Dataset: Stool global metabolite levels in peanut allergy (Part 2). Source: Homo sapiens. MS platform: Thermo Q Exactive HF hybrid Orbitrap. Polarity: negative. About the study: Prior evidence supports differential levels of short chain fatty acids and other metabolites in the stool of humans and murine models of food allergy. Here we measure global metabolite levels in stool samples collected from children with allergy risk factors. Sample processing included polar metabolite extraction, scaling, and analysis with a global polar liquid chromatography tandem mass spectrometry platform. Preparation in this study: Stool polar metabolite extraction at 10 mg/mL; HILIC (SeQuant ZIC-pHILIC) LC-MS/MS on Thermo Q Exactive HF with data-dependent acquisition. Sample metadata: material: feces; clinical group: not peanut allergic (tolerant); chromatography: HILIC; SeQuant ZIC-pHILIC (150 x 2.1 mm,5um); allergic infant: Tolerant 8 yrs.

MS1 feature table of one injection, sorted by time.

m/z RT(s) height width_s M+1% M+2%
90.970 226 5.0e4 10 - -
123.044 226 4.9e4 8 - -
134.006 227 2.4e5 17 - -
121.005 227 2.2e5 6 - -
137.060 227 1.6e5 13 - -
233.067 227 1.4e5 33 - -
147.045 227 1.2e5 10 - -
192.066 227 9.4e4 33 - -
198.081 227 8.0e4 9 - -
164.035 227 6.5e4 9 - -
164.020 227 4.6e4 5 - -
209.068 229 8.9e4 32 - -
488.240 229 6.6e4 17 - -
171.113 229 6.4e4 13 - -
279.233 229 6.4e4 25 - -
262.071 229 5.4e4 10 - -
99.008 229 5.3e4 23 - -
95.979 229 4.6e4 6 - -
106.040 230 3.0e5 4 - -
178.054 230 1.4e5 19 - -
299.150 230 1.3e5 35 - -
208.061 230 1.2e5 32 - -
182.082 230 6.5e4 7 - -
163.040 230 6.5e4 13 - -
109.040 230 5.6e4 7 - -
333.098 230 5.5e4 10 - -
119.049 230 5.4e4 17 - -
174.085 231 4.5e4 12 - -
164.035 231 4.5e4 10 - -
164.020 231 4.4e4 8 - -
147.012 233 2.0e5 25 - -
131.098 234 2.1e5 5 - -
116.071 234 7.7e4 9 - -
84.008 235 3.1e5 64 - -
115.076 235 1.5e5 13 - -
174.055 235 1.0e5 16 - -
253.050 235 1.0e5 20 - -
264.088 235 7.4e4 41 - -
88.039 235 6.5e4 45 - -
187.061 237 1.6e5 28 - -
